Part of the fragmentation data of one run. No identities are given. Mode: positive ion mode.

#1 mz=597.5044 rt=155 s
ion 154.9836: 187
ion 175.9847: 65
ion 395.4696: 77
ion 395.9867: 78
ion 433.9479: 113
ion 451.4991: 123
ion 453.9496: 71
ion 489.4932: 119
ion 507.4992: 145
ion 519.4925: 209
ion 520.9946: 70
ion 528.4993: 999
ion 528.9973: 167
ion 529.4824: 79
ion 537.5057: 200
ion 545.9719: 81
ion 565.9680: 116
ion 566.9804: 60

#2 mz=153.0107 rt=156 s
ion 74.9279: 259
ion 78.9951: 373
ion 79.0197: 185
ion 88.9912: 94
ion 90.0079: 106
ion 90.9774: 111
ion 97.0067: 999
ion 101.0157: 609
ion 104.9938: 382
ion 106.9745: 100
ion 110.0167: 109
ion 114.0027: 98
ion 122.9645: 116
ion 123.0098: 239
ion 140.9789: 403
ion 141.0158: 362
ion 141.9481: 105
ion 141.9891: 283

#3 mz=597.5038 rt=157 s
ion 136.9730: 115
ion 154.9867: 177
ion 170.9597: 164
ion 172.9929: 72
ion 337.9492: 62
ion 377.0806: 53
ion 395.4846: 61
ion 451.4778: 76
ion 507.5005: 126
ion 519.4908: 263
ion 519.9910: 187
ion 528.3892: 69
ion 528.4946: 999
ion 528.9932: 292
ion 529.4926: 101
ion 537.4963: 127
ion 545.9733: 118
ion 565.9580: 67

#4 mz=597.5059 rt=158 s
ion 136.9783: 76
ion 172.9947: 62
ion 265.9412: 55
ion 321.9283: 103
ion 434.9659: 57
ion 451.4986: 88
ion 472.4928: 107
ion 481.5062: 66
ion 498.4946: 182
ion 507.4901: 80
ion 518.9990: 61
ion 519.4992: 260
ion 528.4949: 999
ion 528.9965: 257
ion 529.4877: 72
ion 536.5242: 72
ion 537.5059: 59
ion 538.0067: 105

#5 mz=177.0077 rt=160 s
ion 77.9869: 82
ion 86.0025: 326
ion 86.9979: 126
ion 87.9976: 103
ion 95.0089: 999
ion 96.0061: 295
ion 97.0049: 105
ion 104.0138: 518
ion 105.0124: 178
ion 107.9997: 35
ion 108.9898: 35
ion 116.0063: 201
ion 117.0037: 195
ion 118.0004: 97
ion 125.0103: 92
ion 126.0092: 106
ion 146.0087: 43
ion 147.0054: 86

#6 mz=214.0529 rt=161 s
ion 79.0194: 65
ion 86.0015: 156
ion 86.9955: 84
ion 95.0091: 999
ion 96.0036: 67
ion 103.0241: 165
ion 104.0144: 601
ion 112.0281: 771
ion 116.0056: 115
ion 121.0341: 563
ion 125.0123: 290
ion 133.0237: 320
ion 142.0296: 189
ion 146.0061: 204
ion 163.0262: 336
ion 169.0145: 111
ion 187.0261: 177
ion 205.0387: 165

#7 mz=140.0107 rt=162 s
ion 76.9521: 93
ion 77.0116: 86
ion 77.9896: 107
ion 78.9974: 469
ion 79.0201: 177
ion 80.9926: 272
ion 87.9864: 125
ion 88.9934: 106
ion 93.9788: 169
ion 97.0070: 844
ion 99.0036: 999
ion 101.9950: 206
ion 108.9703: 106
ion 110.0091: 128
ion 122.9734: 146
ion 123.9787: 87
ion 124.9667: 253
ion 125.9561: 139

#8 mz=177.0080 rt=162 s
ion 76.9975: 90
ion 86.0028: 231
ion 86.9960: 159
ion 87.9992: 76
ion 91.0571: 37
ion 95.0090: 999
ion 96.0063: 279
ion 97.0039: 63
ion 104.0137: 354
ion 105.0095: 101
ion 108.9954: 98
ion 116.0059: 181
ion 117.0038: 184
ion 118.0006: 74
ion 125.0105: 58
ion 126.0098: 72
ion 146.0073: 78
ion 147.0062: 106

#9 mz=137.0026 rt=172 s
ion 76.9983: 57
ion 77.9638: 36
ion 77.9865: 207
ion 78.0135: 36
ion 86.0033: 250
ion 86.9932: 845
ion 87.9279: 23
ion 87.9969: 35
ion 91.0485: 20
ion 95.0088: 999
ion 95.9984: 745
ion 102.9526: 44
ion 104.0156: 388
ion 107.9862: 29
ion 108.0145: 21
ion 116.0067: 223
ion 116.9907: 20
ion 125.0134: 46

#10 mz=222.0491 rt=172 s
ion 91.0541: 999
ion 105.0461: 142
ion 105.0692: 245
ion 117.0726: 160
ion 118.0380: 202
ion 134.9787: 333
ion 135.0297: 446
ion 136.0337: 136
ion 142.9677: 140
ion 144.0350: 154
ion 145.9775: 198
ion 152.9885: 697
ion 161.0086: 199
ion 162.0449: 340
ion 185.0977: 125
ion 192.0452: 521
ion 197.0118: 237
ion 203.0345: 130

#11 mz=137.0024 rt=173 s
ion 76.9780: 48
ion 77.9868: 408
ion 79.0108: 46
ion 82.0315: 45
ion 86.0040: 226
ion 86.9927: 674
ion 87.9910: 67
ion 95.0091: 999
ion 95.0817: 45
ion 95.1168: 45
ion 95.9985: 800
ion 96.9943: 89
ion 98.9885: 75
ion 102.9517: 76
ion 104.0137: 677
ion 105.0039: 44
ion 116.0055: 238
ion 118.9945: 49

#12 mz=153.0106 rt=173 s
ion 74.9318: 158
ion 78.9968: 96
ion 79.0200: 224
ion 88.9617: 56
ion 90.9816: 136
ion 97.0072: 999
ion 98.0133: 88
ion 100.0075: 98
ion 101.0143: 157
ion 106.9693: 72
ion 108.9602: 81
ion 109.0124: 208
ion 110.0170: 144
ion 122.9721: 101
ion 123.0054: 136
ion 132.0159: 65
ion 136.9283: 55
ion 141.0162: 217

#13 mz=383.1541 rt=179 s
ion 79.0204: 999
ion 82.0116: 39
ion 85.0663: 41
ion 117.0683: 34
ion 129.0717: 97
ion 145.1018: 47
ion 153.0680: 38
ion 154.0802: 52
ion 165.0689: 39
ion 166.0801: 59
ion 167.0843: 34
ion 171.0824: 53
ion 171.1171: 149
ion 181.1044: 75
ion 199.1148: 110
ion 217.1207: 53
ion 227.1140: 40
ion 325.1267: 38

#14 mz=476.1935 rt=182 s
ion 105.0707: 658
ion 133.1029: 320
ion 135.0460: 312
ion 143.0863: 562
ion 159.0864: 235
ion 161.0946: 404
ion 185.0988: 252
ion 187.0771: 268
ion 189.0914: 219
ion 213.0868: 610
ion 231.1017: 220
ion 241.0889: 427
ion 259.0976: 500
ion 318.1335: 237
ion 357.1360: 490
ion 416.1758: 988
ion 417.1719: 291
ion 476.1963: 999

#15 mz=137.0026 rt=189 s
ion 76.9986: 78
ion 77.9870: 263
ion 79.9841: 43
ion 86.0037: 290
ion 86.0508: 42
ion 86.9924: 457
ion 87.9275: 44
ion 87.9957: 108
ion 95.0089: 999
ion 95.9986: 647
ion 96.9925: 47
ion 97.0067: 43
ion 104.0146: 507
ion 104.0798: 33
ion 106.0090: 44
ion 116.0056: 139
ion 117.0039: 45
ion 118.9516: 31

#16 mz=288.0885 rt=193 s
ion 134.9786: 709
ion 152.9897: 642
ion 154.9991: 345
ion 157.0197: 552
ion 160.9922: 425
ion 171.0021: 360
ion 175.0327: 412
ion 179.0073: 499
ion 191.0223: 794
ion 193.0386: 430
ion 197.0124: 877
ion 215.0215: 842
ion 224.0341: 408
ion 239.0605: 999
ion 242.0444: 694
ion 251.0296: 567
ion 253.0439: 388
ion 257.0679: 918

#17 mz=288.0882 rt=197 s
ion 95.0491: 278
ion 123.0423: 384
ion 134.9762: 422
ion 152.9927: 552
ion 173.0184: 304
ion 175.0302: 254
ion 184.0181: 319
ion 191.0234: 288
ion 195.0583: 534
ion 197.0137: 479
ion 209.0365: 327
ion 215.0218: 999
ion 216.0272: 372
ion 221.0513: 353
ion 239.0597: 583
ion 242.0465: 409
ion 257.0708: 467
ion 269.0370: 512

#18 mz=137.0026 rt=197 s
ion 74.0134: 89
ion 76.9967: 97
ion 77.9857: 271
ion 86.0032: 355
ion 86.9919: 676
ion 87.9289: 125
ion 89.9935: 56
ion 95.0098: 960
ion 95.9976: 999
ion 97.0020: 81
ion 102.9383: 57
ion 104.0143: 300
ion 109.9929: 65
ion 116.0065: 405
ion 116.9116: 72
ion 117.0026: 73
ion 120.9680: 93
ion 125.0121: 127

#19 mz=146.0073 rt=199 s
ion 70.9587: 225
ion 72.9370: 146
ion 76.9953: 252
ion 77.9881: 578
ion 78.0031: 217
ion 86.0023: 381
ion 86.9921: 999
ion 87.9988: 354
ion 88.9689: 188
ion 89.9180: 149
ion 89.9771: 249
ion 90.9455: 195
ion 94.9924: 165
ion 95.0111: 853
ion 104.0134: 873
ion 116.9097: 500
ion 126.9800: 151
ion 134.9202: 578

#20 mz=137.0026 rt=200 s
ion 74.9696: 45
ion 76.9964: 118
ion 77.9868: 382
ion 86.0030: 579
ion 86.9671: 54
ion 86.9922: 999
ion 87.9257: 50
ion 88.0041: 44
ion 95.0085: 762
ion 95.9997: 645
ion 97.0021: 102
ion 101.9894: 45
ion 104.0137: 751
ion 106.9994: 82
ion 109.9580: 43
ion 116.0052: 312
ion 120.9623: 52
ion 125.0110: 91

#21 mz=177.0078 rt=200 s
ion 77.9879: 55
ion 78.9884: 37
ion 86.0031: 322
ion 86.9995: 105
ion 88.0004: 92
ion 95.0087: 999
ion 96.0064: 306
ion 97.0007: 61
ion 104.0138: 541
ion 105.0124: 158
ion 108.9943: 49
ion 116.0055: 209
ion 117.0033: 189
ion 118.0010: 74
ion 125.0111: 130
ion 126.0097: 100
ion 146.0086: 45
ion 147.0047: 73

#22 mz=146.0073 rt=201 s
ion 77.9868: 177
ion 86.0012: 75
ion 86.9911: 435
ion 87.1138: 83
ion 87.9246: 96
ion 88.0005: 76
ion 90.9488: 106
ion 95.0089: 999
ion 95.0640: 92
ion 96.0000: 564
ion 104.0152: 417
ion 108.9561: 99
ion 116.0059: 189
ion 118.9252: 80
ion 125.0127: 111
ion 133.9954: 70
ion 134.9047: 77
ion 134.9217: 87

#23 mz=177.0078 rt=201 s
ion 77.9871: 63
ion 78.9884: 41
ion 86.0033: 319
ion 86.9959: 176
ion 87.9965: 68
ion 95.0094: 999
ion 96.0061: 295
ion 104.0144: 454
ion 105.0107: 131
ion 107.9984: 40
ion 108.9934: 75
ion 116.0052: 276
ion 117.0053: 126
ion 117.9992: 95
ion 125.0119: 67
ion 126.0086: 89
ion 146.0066: 51
ion 147.0056: 111

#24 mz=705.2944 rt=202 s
ion 79.0216: 492
ion 129.0710: 285
ion 143.0850: 279
ion 145.0624: 166
ion 155.0858: 221
ion 157.1022: 205
ion 168.0935: 296
ion 169.1022: 223
ion 171.1172: 172
ion 173.1322: 276
ion 179.0853: 190
ion 183.1189: 787
ion 185.1334: 180
ion 187.1136: 276
ion 197.0940: 266
ion 201.1259: 272
ion 229.1243: 999
ion 289.1421: 200

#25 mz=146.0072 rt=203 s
ion 70.9582: 118
ion 77.9883: 144
ion 86.0054: 194
ion 86.9919: 999
ion 89.9152: 160
ion 90.9479: 141
ion 95.0099: 358
ion 95.9981: 579
ion 97.0002: 304
ion 104.0150: 616
ion 106.9256: 169
ion 116.0026: 225
ion 116.9113: 409
ion 116.9699: 122
ion 117.9713: 120
ion 118.9706: 104
ion 129.0074: 240
ion 134.9115: 186

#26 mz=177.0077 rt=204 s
ion 76.9990: 81
ion 86.0033: 273
ion 86.9973: 124
ion 91.0546: 50
ion 95.0090: 999
ion 96.0046: 243
ion 97.0036: 119
ion 104.0148: 449
ion 105.0141: 98
ion 107.9969: 36
ion 108.9964: 51
ion 116.0052: 182
ion 117.0045: 154
ion 117.9999: 121
ion 125.0109: 132
ion 126.0107: 44
ion 146.0093: 75
ion 147.0080: 109

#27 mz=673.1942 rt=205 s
ion 105.0438: 53
ion 129.0672: 65
ion 158.0529: 50
ion 159.0816: 56
ion 185.0997: 95
ion 231.1022: 99
ion 259.0977: 55
ion 298.0506: 144
ion 299.0512: 58
ion 301.0500: 92
ion 302.0435: 340
ion 303.0437: 82
ion 317.0654: 534
ion 318.0709: 123
ion 329.0728: 134
ion 397.0908: 231
ion 398.0964: 80
ion 673.1933: 999

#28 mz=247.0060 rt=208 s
ion 92.8931: 70
ion 108.9105: 90
ion 125.0018: 392
ion 140.9947: 391
ion 142.9854: 78
ion 143.0119: 570
ion 143.9835: 495
ion 153.8951: 373
ion 155.8914: 70
ion 159.0075: 999
ion 168.9178: 420
ion 168.9914: 358
ion 171.9062: 700
ion 173.8977: 64
ion 186.9281: 830
ion 187.0013: 923
ion 187.9293: 69
ion 189.9136: 83

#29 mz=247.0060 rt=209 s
ion 90.9025: 216
ion 118.9078: 85
ion 125.0001: 121
ion 126.9232: 83
ion 140.9978: 237
ion 143.0132: 139
ion 143.9820: 200
ion 153.8953: 107
ion 159.0075: 870
ion 160.0195: 69
ion 168.9194: 181
ion 168.9908: 159
ion 171.9044: 610
ion 173.9009: 69
ion 186.9275: 999
ion 187.0013: 294
ion 189.9093: 100
ion 204.9375: 120

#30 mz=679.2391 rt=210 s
ion 137.0260: 107
ion 281.0824: 209
ion 286.0524: 64
ion 295.0945: 117
ion 299.0971: 94
ion 302.0433: 204
ion 314.0482: 74
ion 317.0673: 532
ion 318.0671: 98
ion 329.0669: 999
ion 330.0703: 108
ion 421.0963: 61
ion 463.1404: 370
ion 464.1429: 121
ion 481.1537: 203
ion 563.1960: 161
ion 579.1870: 380
ion 679.2410: 369

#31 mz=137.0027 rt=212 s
ion 76.9959: 35
ion 77.9879: 211
ion 80.0096: 31
ion 86.0003: 118
ion 86.9328: 49
ion 86.9926: 552
ion 94.9715: 37
ion 95.0089: 999
ion 95.9985: 564
ion 96.9841: 31
ion 97.9925: 42
ion 99.0090: 32
ion 102.9545: 75
ion 102.9917: 36
ion 104.0153: 488
ion 116.0068: 210
ion 117.0022: 39
ion 134.9221: 48

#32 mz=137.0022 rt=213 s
ion 69.9889: 72
ion 76.9967: 108
ion 77.9881: 209
ion 78.9784: 70
ion 79.9698: 45
ion 81.0023: 49
ion 86.0034: 338
ion 86.9926: 776
ion 87.9991: 107
ion 95.0088: 737
ion 95.9988: 999
ion 97.0003: 45
ion 104.0136: 659
ion 107.0023: 53
ion 108.0105: 106
ion 109.0060: 40
ion 111.1272: 36
ion 116.0055: 171

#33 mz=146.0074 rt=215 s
ion 70.9569: 233
ion 72.9342: 200
ion 86.0007: 352
ion 86.9920: 956
ion 88.9471: 263
ion 95.0080: 680
ion 95.9997: 592
ion 104.0141: 999
ion 108.9586: 605
ion 110.9588: 184
ion 115.9770: 233
ion 116.0035: 261
ion 120.9178: 198
ion 124.9347: 233
ion 126.9751: 255
ion 134.9162: 179
ion 136.9185: 142
ion 136.9365: 287

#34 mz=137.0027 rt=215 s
ion 74.0117: 48
ion 77.9877: 385
ion 83.0177: 34
ion 86.0031: 233
ion 86.9935: 562
ion 87.9288: 49
ion 87.9962: 50
ion 95.0097: 999
ion 95.9979: 529
ion 97.0031: 38
ion 99.0060: 41
ion 104.0140: 415
ion 108.0099: 48
ion 116.0061: 86
ion 116.1371: 50
ion 117.0040: 39
ion 118.9914: 47
ion 121.0258: 34

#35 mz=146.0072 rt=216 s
ion 71.9281: 117
ion 72.9367: 157
ion 76.9972: 195
ion 86.0061: 540
ion 86.9905: 619
ion 87.9977: 152
ion 88.9065: 246
ion 90.9460: 274
ion 95.0079: 999
ion 95.9994: 734
ion 104.0137: 136
ion 115.9718: 126
ion 116.0028: 282
ion 116.9138: 170
ion 116.9801: 172
ion 118.9097: 214
ion 133.9095: 126
ion 137.9219: 142

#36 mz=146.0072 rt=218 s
ion 70.9574: 81
ion 72.9365: 271
ion 86.9921: 679
ion 88.9126: 130
ion 89.9153: 102
ion 89.9402: 87
ion 91.9576: 135
ion 95.0080: 999
ion 95.9970: 251
ion 104.0157: 258
ion 105.0451: 90
ion 110.9580: 87
ion 116.0046: 96
ion 116.9802: 130
ion 118.9916: 137
ion 125.0103: 244
ion 134.9203: 167
ion 135.9194: 87

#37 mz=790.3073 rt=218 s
ion 133.0633: 172
ion 143.0859: 278
ion 145.0659: 166
ion 161.0949: 234
ion 171.0812: 198
ion 185.0958: 327
ion 189.0918: 260
ion 213.0923: 345
ion 231.1025: 188
ion 259.0980: 387
ion 265.1236: 242
ion 311.1278: 320
ion 437.1608: 457
ion 615.2231: 538
ion 616.2373: 227
ion 713.2629: 999
ion 714.2646: 504
ion 773.2823: 269

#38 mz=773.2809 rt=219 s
ion 105.0691: 184
ion 133.0650: 325
ion 143.0865: 141
ion 161.0611: 204
ion 185.0963: 144
ion 189.0900: 128
ion 213.0926: 202
ion 231.0994: 189
ion 255.1062: 132
ion 259.0974: 332
ion 311.1292: 290
ion 339.1215: 315
ion 437.1602: 999
ion 438.1611: 345
ion 455.1741: 185
ion 615.2215: 165
ion 713.2604: 704
ion 714.2620: 311

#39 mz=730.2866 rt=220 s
ion 105.0690: 694
ion 133.0646: 876
ion 157.1041: 170
ion 161.0587: 295
ion 167.0861: 160
ion 185.0966: 383
ion 203.1073: 192
ion 213.0926: 565
ion 214.0960: 156
ion 231.1034: 355
ion 241.0864: 205
ion 259.0988: 959
ion 277.1066: 295
ion 409.1687: 256
ion 437.1636: 437
ion 438.1595: 174
ion 713.2621: 999
ion 714.2708: 363

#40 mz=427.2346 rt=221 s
ion 71.0477: 191
ion 83.0488: 689
ion 91.0533: 202
ion 99.0432: 153
ion 105.0729: 134
ion 119.0876: 196
ion 123.0444: 116
ion 123.0839: 122
ion 137.0599: 417
ion 137.0975: 94
ion 147.0804: 332
ion 149.0957: 170
ion 151.1133: 215
ion 179.1075: 489
ion 247.1394: 135
ion 279.1603: 999
ion 280.1643: 198
ion 311.1779: 324

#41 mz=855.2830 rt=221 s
ion 181.0472: 20
ion 185.0977: 8
ion 187.0748: 8
ion 213.0924: 8
ion 467.1962: 8
ion 539.1721: 63
ion 540.1723: 20
ion 637.2109: 13
ion 638.2128: 10
ion 669.2414: 33
ion 670.2415: 12
ion 697.2291: 125
ion 698.2325: 59
ion 699.2296: 13
ion 795.2642: 38
ion 796.2524: 11
ion 797.2620: 9
ion 855.2855: 999

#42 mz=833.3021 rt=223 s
ion 105.0721: 234
ion 118.0871: 706
ion 143.0860: 220
ion 161.0594: 233
ion 187.0719: 206
ion 197.0953: 205
ion 201.0903: 255
ion 213.0942: 264
ion 215.1063: 317
ion 225.0932: 275
ion 241.0834: 215
ion 260.1033: 239
ion 517.1870: 686
ion 518.1826: 330
ion 571.2380: 268
ion 615.2314: 999
ion 616.2270: 358
ion 713.2620: 899

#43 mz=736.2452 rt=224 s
ion 84.0560: 19
ion 161.0600: 24
ion 163.1108: 18
ion 177.0862: 15
ion 184.1279: 15
ion 201.0964: 15
ion 213.0948: 39
ion 315.1583: 14
ion 379.1043: 18
ion 387.2186: 14
ion 397.2545: 14
ion 477.1545: 289
ion 478.1612: 57
ion 594.2310: 15
ion 707.2357: 17
ion 709.2757: 18
ion 734.5149: 17
ion 736.2470: 999

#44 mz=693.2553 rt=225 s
ion 121.0277: 231
ion 298.0477: 91
ion 311.0921: 183
ion 316.0591: 105
ion 328.0569: 169
ion 329.0633: 97
ion 331.0826: 848
ion 332.0828: 214
ion 343.0820: 999
ion 344.0890: 209
ion 449.1622: 192
ion 477.1572: 238
ion 495.1663: 168
ion 577.2098: 354
ion 578.2096: 136
ion 593.2036: 610
ion 594.2103: 113
ion 693.2563: 653

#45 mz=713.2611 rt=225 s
ion 105.0687: 393
ion 119.0478: 82
ion 133.0650: 999
ion 161.0621: 284
ion 164.0812: 87
ion 185.0970: 229
ion 186.0976: 95
ion 189.1014: 100
ion 203.1039: 151
ion 213.0918: 338
ion 231.1019: 396
ion 241.0883: 100
ion 259.0959: 458
ion 277.1063: 327
ion 278.1137: 102
ion 409.1652: 361
ion 455.1727: 246
ion 713.2657: 151

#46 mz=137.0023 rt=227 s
ion 70.9775: 46
ion 74.9747: 75
ion 76.9996: 47
ion 77.9841: 156
ion 79.0240: 54
ion 85.9712: 64
ion 86.0037: 349
ion 86.9927: 778
ion 87.1063: 50
ion 95.0087: 940
ion 95.9975: 999
ion 96.9988: 158
ion 104.0130: 456
ion 106.9996: 144
ion 109.9880: 132
ion 116.0033: 238
ion 116.9947: 59
ion 125.0133: 162

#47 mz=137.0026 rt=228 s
ion 76.9993: 36
ion 77.9850: 431
ion 78.0462: 58
ion 86.0038: 338
ion 86.0384: 35
ion 86.9926: 678
ion 87.9932: 121
ion 90.0040: 43
ion 94.9352: 39
ion 95.0091: 999
ion 95.1305: 39
ion 95.9980: 500
ion 97.0014: 88
ion 104.0145: 512
ion 105.0043: 52
ion 110.9975: 42
ion 116.0065: 142
ion 125.0108: 225

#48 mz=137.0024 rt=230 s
ion 76.9989: 74
ion 77.9924: 73
ion 78.9910: 74
ion 86.0023: 595
ion 86.9918: 866
ion 87.0449: 88
ion 88.0002: 58
ion 95.0087: 708
ion 95.1288: 81
ion 95.9978: 999
ion 96.0184: 91
ion 97.0028: 204
ion 102.9507: 93
ion 104.0146: 490
ion 109.9863: 50
ion 118.9855: 107

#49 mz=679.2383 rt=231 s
ion 83.0478: 16
ion 299.0933: 16
ion 311.0946: 49
ion 312.0987: 26
ion 315.0499: 17
ion 317.0724: 19
ion 329.0654: 139
ion 330.0683: 37
ion 341.0763: 16
ion 405.0629: 66
ion 406.0647: 20
ion 409.0971: 21
ion 431.1150: 53
ion 463.1437: 37
ion 464.1485: 17
ion 563.1951: 171
ion 564.1965: 62
ion 679.2424: 999

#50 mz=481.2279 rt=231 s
ion 79.0203: 999
ion 83.0462: 261
ion 105.0712: 107
ion 135.0782: 167
ion 145.1016: 317
ion 158.0732: 174
ion 158.1061: 226
ion 159.0813: 232
ion 159.1170: 237
ion 173.0987: 289
ion 186.1018: 118
ion 187.1418: 169
ion 215.1476: 404
ion 216.1488: 126
ion 233.1545: 202
ion 303.1635: 96
ion 403.2114: 156
ion 421.2271: 137

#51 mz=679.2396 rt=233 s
ion 83.0479: 51
ion 329.0660: 488
ion 330.0715: 165
ion 352.0555: 44
ion 381.0939: 42
ion 421.1209: 43
ion 435.1504: 44
ion 463.1427: 202
ion 481.1302: 55
ion 481.1662: 87
ion 563.1928: 272
ion 564.2036: 72
ion 565.2068: 42
ion 581.2003: 143
ion 582.2073: 55
ion 661.2284: 69
ion 662.2415: 46
ion 679.2437: 999

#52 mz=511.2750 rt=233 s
ion 79.0186: 125
ion 105.0703: 113
ion 121.1019: 564
ion 123.0424: 118
ion 135.0793: 160
ion 149.0960: 499
ion 150.1038: 141
ion 158.0728: 109
ion 159.0838: 100
ion 173.0950: 196
ion 187.1122: 99
ion 187.1469: 122
ion 197.1354: 134
ion 215.1437: 373
ion 233.1546: 999
ion 234.1568: 364
ion 303.1981: 531
ion 383.8425: 112

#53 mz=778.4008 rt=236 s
ion 71.0484: 135
ion 83.0487: 629
ion 99.0437: 394
ion 119.0859: 116
ion 123.0433: 129
ion 137.0960: 153
ion 147.0812: 274
ion 165.0909: 663
ion 247.1316: 149
ion 251.1315: 156
ion 263.1277: 999
ion 265.1459: 322
ion 281.1386: 114
ion 283.1545: 158
ion 363.1797: 101
ion 381.1908: 184
ion 545.2744: 123
ion 645.3365: 111

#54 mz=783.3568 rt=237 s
ion 71.0457: 36
ion 83.0480: 46
ion 99.0441: 35
ion 135.0779: 25
ion 165.0918: 39
ion 186.0643: 26
ion 245.1199: 25
ion 285.1094: 78
ion 287.1245: 27
ion 305.1324: 39
ion 403.1710: 35
ion 421.1921: 96
ion 609.3143: 31
ion 641.2488: 24
ion 667.3077: 41
ion 669.3309: 25
ion 683.3033: 40
ion 783.3621: 999

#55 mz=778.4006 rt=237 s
ion 71.0484: 412
ion 81.0331: 117
ion 83.0485: 779
ion 95.0500: 142
ion 99.0442: 331
ion 119.0863: 141
ion 137.0954: 136
ion 147.0785: 326
ion 165.0908: 515
ion 247.1346: 107
ion 263.1289: 999
ion 264.1309: 229
ion 265.1435: 446
ion 281.1393: 135
ion 363.1812: 133
ion 381.1881: 182
ion 409.1839: 112
ion 545.2855: 117

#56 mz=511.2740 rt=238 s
ion 121.1026: 990
ion 122.1050: 262
ion 131.0867: 206
ion 135.0424: 225
ion 135.0800: 433
ion 145.1008: 496
ion 149.0962: 507
ion 158.0727: 251
ion 159.1171: 229
ion 163.1097: 244
ion 173.0970: 541
ion 173.1364: 232
ion 187.1107: 221
ion 187.1486: 298
ion 215.1473: 302
ion 216.1470: 297
ion 233.1525: 999
ion 303.1938: 549

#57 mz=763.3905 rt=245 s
ion 81.0680: 258
ion 83.0486: 336
ion 95.0764: 211
ion 109.1039: 186
ion 123.0412: 346
ion 135.0817: 275
ion 137.0968: 401
ion 137.1349: 464
ion 147.0816: 389
ion 163.0729: 493
ion 165.0908: 999
ion 183.0946: 182
ion 249.1486: 198
ion 265.1377: 321
ion 267.1600: 330
ion 281.1383: 206
ion 365.1964: 189
ion 387.0930: 177

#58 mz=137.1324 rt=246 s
ion 74.0128: 84
ion 76.9947: 84
ion 77.0370: 82
ion 77.9870: 273
ion 79.0197: 101
ion 81.0694: 96
ion 86.0038: 148
ion 86.9937: 325
ion 87.9216: 144
ion 92.0634: 101
ion 93.0690: 116
ion 95.0081: 999
ion 95.9999: 336
ion 97.0033: 225
ion 102.9478: 65
ion 104.0126: 137
ion 116.0077: 84
ion 122.0682: 74

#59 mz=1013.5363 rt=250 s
ion 81.0687: 10
ion 137.1331: 11
ion 217.0474: 26
ion 353.1739: 999
ion 354.1769: 168
ion 355.1792: 14
ion 371.1843: 320
ion 372.1876: 58
ion 683.3599: 22

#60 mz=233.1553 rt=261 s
ion 93.0718: 168
ion 105.0693: 115
ion 107.0525: 260
ion 109.0627: 197
ion 119.0644: 180
ion 121.0693: 126
ion 124.9382: 274
ion 135.0815: 317
ion 144.0592: 99
ion 149.0982: 725
ion 152.9456: 125
ion 161.0959: 115
ion 172.0865: 102
ion 175.1123: 111
ion 177.0936: 144
ion 185.0613: 112
ion 186.1167: 142
ion 233.1557: 999

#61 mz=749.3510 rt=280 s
ion 83.0480: 43
ion 149.0934: 38
ion 186.0658: 41
ion 187.0718: 30
ion 269.1177: 83
ion 271.1263: 32
ion 283.1731: 31
ion 285.1117: 64
ion 287.1263: 103
ion 337.2161: 220
ion 338.2202: 26
ion 387.1829: 58
ion 403.1667: 44
ion 417.2074: 111
ion 633.3082: 30
ion 649.3020: 64
ion 687.4152: 27
ion 749.3561: 999

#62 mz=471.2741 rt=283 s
ion 105.0716: 96
ion 131.0849: 176
ion 133.1009: 434
ion 134.1057: 70
ion 143.0855: 114
ion 145.1012: 333
ion 158.0683: 76
ion 173.0982: 478
ion 173.1324: 506
ion 187.1503: 79
ion 197.1310: 67
ion 215.1471: 150
ion 216.1516: 59
ion 247.1736: 195
ion 269.1523: 999
ion 270.1572: 161
ion 369.2079: 514
ion 471.2735: 395

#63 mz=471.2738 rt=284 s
ion 93.0740: 72
ion 105.0704: 207
ion 119.0842: 67
ion 131.0861: 246
ion 133.1010: 551
ion 145.1035: 533
ion 158.0737: 155
ion 158.1082: 74
ion 172.1225: 65
ion 173.0946: 362
ion 173.1329: 640
ion 187.1476: 174
ion 215.1459: 94
ion 247.1715: 248
ion 269.1523: 999
ion 270.1548: 133
ion 369.2035: 272
ion 471.2754: 548

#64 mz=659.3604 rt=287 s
ion 81.0686: 999
ion 95.0846: 247
ion 137.1326: 955
ion 237.0929: 171
ion 245.0457: 392
ion 265.0864: 298
ion 266.0836: 136
ion 273.1147: 234
ion 291.0646: 91
ion 293.0817: 116
ion 297.1151: 220
ion 323.0915: 218
ion 341.1010: 841
ion 342.1080: 117
ion 351.0835: 106
ion 369.0972: 589
ion 370.1062: 143
ion 371.1128: 110

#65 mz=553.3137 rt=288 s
ion 79.0214: 87
ion 93.0712: 26
ion 147.1162: 48
ion 175.0162: 31
ion 251.0468: 911
ion 252.0476: 54
ion 307.0349: 30
ion 307.1114: 558
ion 308.1129: 131
ion 336.2294: 24
ion 355.0674: 25
ion 363.1718: 999
ion 364.1734: 223
ion 371.1005: 29
ion 419.2342: 635
ion 420.2356: 105
ion 475.2996: 453
ion 476.3169: 66

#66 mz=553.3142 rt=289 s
ion 79.0222: 60
ion 91.0522: 68
ion 175.0157: 28
ion 225.0424: 93
ion 251.0468: 999
ion 252.0512: 111
ion 285.0093: 63
ion 299.0652: 81
ion 307.1116: 545
ion 308.1107: 51
ion 355.0629: 33
ion 363.1737: 715
ion 364.1781: 46
ion 419.1874: 29
ion 419.2365: 405
ion 420.2415: 118
ion 475.2978: 320
ion 476.3047: 58

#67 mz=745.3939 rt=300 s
ion 72.0809: 19
ion 137.1371: 29
ion 164.9084: 19
ion 215.1393: 14
ion 280.2314: 21
ion 321.1088: 133
ion 339.0880: 16
ion 397.1216: 33
ion 533.2531: 466
ion 534.2597: 119
ion 535.2623: 41
ion 575.2972: 19
ion 585.3204: 25
ion 609.2665: 43
ion 681.6721: 16
ion 711.6818: 14
ion 741.1201: 17
ion 745.3944: 999

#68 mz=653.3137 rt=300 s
ion 133.1020: 35
ion 163.1144: 57
ion 177.1285: 61
ion 213.0919: 34
ion 225.0889: 41
ion 227.1074: 134
ion 269.1518: 91
ion 281.1523: 106
ion 283.1743: 54
ion 327.2051: 40
ion 337.2142: 98
ion 381.1312: 119
ion 495.2962: 57
ion 541.3000: 168
ion 542.2992: 40
ion 597.3652: 154
ion 598.3519: 39
ion 653.3160: 999

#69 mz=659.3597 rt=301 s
ion 81.0675: 504
ion 95.0850: 288
ion 137.1337: 556
ion 138.1343: 117
ion 173.1315: 87
ion 219.0633: 141
ion 227.1951: 124
ion 265.0865: 196
ion 297.1111: 230
ion 312.0964: 135
ion 323.0882: 301
ion 325.1059: 119
ion 341.0678: 141
ion 341.1004: 999
ion 342.1102: 88
ion 369.0946: 108
ion 387.1068: 105
ion 486.2016: 91

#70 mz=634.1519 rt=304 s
ion 179.1103: 15
ion 183.1174: 34
ion 202.0804: 23
ion 210.0361: 16
ion 268.8223: 19
ion 268.9964: 17
ion 287.0064: 29
ion 302.0598: 15
ion 315.1987: 16
ion 339.2536: 18
ion 420.1926: 15
ion 458.0562: 19
ion 465.2643: 17
ion 481.1228: 16
ion 590.3948: 17
ion 618.4356: 15
ion 621.5920: 16
ion 634.1536: 999

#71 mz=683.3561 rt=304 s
ion 81.0680: 21
ion 216.0074: 17
ion 216.0389: 61
ion 217.0436: 43
ion 352.1641: 86
ion 353.1743: 45
ion 410.1086: 16
ion 411.0525: 17
ion 411.1060: 506
ion 412.1112: 84
ion 423.2355: 13
ion 424.3318: 11
ion 441.3372: 13
ion 519.1965: 25
ion 547.2344: 521
ion 548.2299: 108
ion 549.2343: 45
ion 683.3568: 999

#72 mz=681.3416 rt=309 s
ion 81.0695: 18
ion 137.1325: 12
ion 289.1558: 8
ion 365.1014: 75
ion 366.1115: 17
ion 409.0026: 11
ion 409.0918: 661
ion 410.0932: 117
ion 501.2283: 14
ion 502.2259: 9
ion 545.1323: 12
ion 545.2185: 401
ion 545.3254: 8
ion 546.2172: 102
ion 681.3446: 999

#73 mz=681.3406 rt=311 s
ion 81.0693: 20
ion 95.0855: 24
ion 119.0828: 14
ion 365.0970: 148
ion 366.1065: 31
ion 409.0897: 374
ion 410.0947: 87
ion 411.1165: 22
ion 501.2222: 44
ion 502.2415: 18
ion 539.6067: 14
ion 545.2171: 364
ion 546.1259: 24
ion 546.1766: 20
ion 546.2208: 112
ion 547.2297: 25
ion 597.9510: 12
ion 681.3424: 999

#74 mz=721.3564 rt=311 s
ion 116.0689: 6
ion 137.1353: 5
ion 165.0909: 12
ion 184.8938: 6
ion 380.3199: 6
ion 453.2201: 7
ion 489.8495: 6
ion 587.2778: 13
ion 721.3625: 999

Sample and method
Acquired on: Maxis II HD Bruker q-TOF
Run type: standard
Study: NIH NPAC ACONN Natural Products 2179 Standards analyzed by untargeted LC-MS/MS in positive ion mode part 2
